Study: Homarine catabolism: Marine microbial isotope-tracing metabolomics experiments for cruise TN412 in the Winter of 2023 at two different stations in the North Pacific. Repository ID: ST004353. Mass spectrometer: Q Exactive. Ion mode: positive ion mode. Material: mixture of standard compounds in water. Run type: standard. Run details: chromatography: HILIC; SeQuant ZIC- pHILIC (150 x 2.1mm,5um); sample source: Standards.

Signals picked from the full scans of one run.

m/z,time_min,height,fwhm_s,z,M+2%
457.114,12.30,2.4e4,8,-,-
211.056,12.32,5.1e4,13,-,-
315.158,12.32,4.0e4,9,-,-
292.063,12.32,3.7e4,8,-,-
105.070,12.32,3.2e4,45,-,-
370.053,12.32,2.3e4,11,-,-
411.066,12.33,9.7e4,12,1,-
105.068,12.33,5.6e4,11,-,-
173.059,12.33,3.5e4,22,-,-
111.117,12.33,3.0e4,32,-,-
226.180,12.33,2.7e4,39,-,-
234.185,12.33,2.5e4,48,-,-
185.026,12.33,2.1e4,8,-,-
128.071,12.35,6.0e4,9,-,-
216.095,12.35,5.1e4,23,-,-
412.104,12.35,4.2e4,9,-,-
398.041,12.35,4.1e4,10,-,-
122.072,12.35,3.5e4,17,-,-
114.061,12.35,3.4e4,9,-,-
114.128,12.35,3.1e4,7,-,-
217.994,12.35,2.9e4,14,-,-
70.029,12.35,2.7e4,7,-,-
388.050,12.35,2.7e4,8,-,-
123.067,12.35,2.2e4,8,-,-
178.015,12.36,6.2e4,13,-,-
208.093,12.36,3.9e4,11,-,-
198.087,12.36,3.8e4,13,-,-
249.096,12.36,3.5e4,12,-,-
557.036,12.36,3.5e4,16,-,-
111.805,12.36,2.3e4,29,-,-
181.108,12.38,5.4e4,13,-,-
271.104,12.38,3.7e4,7,-,-
399.109,12.38,3.6e4,13,-,-
122.097,12.38,3.5e4,10,-,-
93.045,12.38,2.4e4,19,-,-
97.040,12.38,2.3e4,9,-,-
112.421,12.38,2.3e4,36,-,-
290.110,12.39,9.8e4,13,-,-
260.055,12.39,8.2e4,15,-,-
138.022,12.39,7.4e4,9,-,-
206.052,12.39,3.9e4,10,-,-
237.039,12.39,3.5e4,7,-,-
228.111,12.41,7.0e4,12,-,-
223.104,12.41,5.0e4,10,-,-
302.998,12.41,3.0e4,7,-,-
157.036,12.42,5.9e4,15,-,-
300.035,12.42,5.6e4,17,-,-
290.269,12.42,2.3e4,15,-,-
220.029,12.44,3.8e4,8,-,-
297.049,12.44,3.4e4,30,-,-
129.077,12.44,3.3e4,8,-,-
164.136,12.44,2.9e4,126,-,-
112.051,12.44,2.2e4,7,-,-
275.049,12.46,3.0e4,9,-,-
102.034,12.46,3.0e4,25,-,-
151.097,12.46,2.4e4,20,-,-
109.076,12.46,2.0e4,10,-,-
253.067,12.47,1.0e5,9,-,-
213.093,12.47,2.7e4,20,-,-
171.138,12.47,2.7e4,10,-,-
95.019,12.47,2.7e4,13,-,-
83.039,12.47,2.1e4,8,-,-
144.066,12.49,6.6e4,12,-,-
94.547,12.49,4.9e4,6,-,-
209.077,12.49,3.9e4,9,-,-
399.037,12.49,2.7e4,7,-,-
171.076,12.50,9.7e4,10,-,-
138.027,12.50,2.6e4,46,-,-
370.991,12.50,2.4e4,7,-,-
101.071,12.52,3.1e4,24,-,-
113.060,12.52,2.5e4,14,-,-
236.133,12.52,2.3e4,10,-,-
240.998,12.53,2.4e4,8,-,-
342.009,12.55,4.5e4,10,-,-
60.058,12.55,4.4e4,10,-,-
150.027,12.55,3.0e4,33,-,-
183.033,12.55,2.6e4,46,-,-
165.064,12.55,2.5e4,15,-,-
344.006,12.55,2.2e4,6,-,-
136.006,12.56,3.0e4,10,-,-
300.016,12.56,2.5e4,6,-,-
108.081,12.56,2.3e4,19,-,-
343.295,12.56,2.2e4,10,-,-
150.077,12.56,2.2e4,19,-,-
173.081,12.56,2.1e4,10,-,-
296.985,12.58,3.5e4,8,-,-
101.060,12.58,2.4e4,13,-,-
157.980,12.58,2.4e4,12,-,-
170.027,12.58,2.2e4,29,-,-
111.805,12.58,2.2e4,27,-,-
397.971,12.58,2.2e4,7,-,-
140.021,12.58,2.0e4,8,-,-
298.019,12.60,8.3e4,9,-,-
235.023,12.60,3.2e4,8,-,-
282.030,12.60,2.3e4,8,-,-
213.160,12.60,2.0e4,9,-,-
94.546,12.61,1.0e5,25,-,-
238.995,12.61,4.6e4,10,-,-
272.970,12.61,3.7e4,9,-,-
382.130,12.61,2.8e4,23,-,-
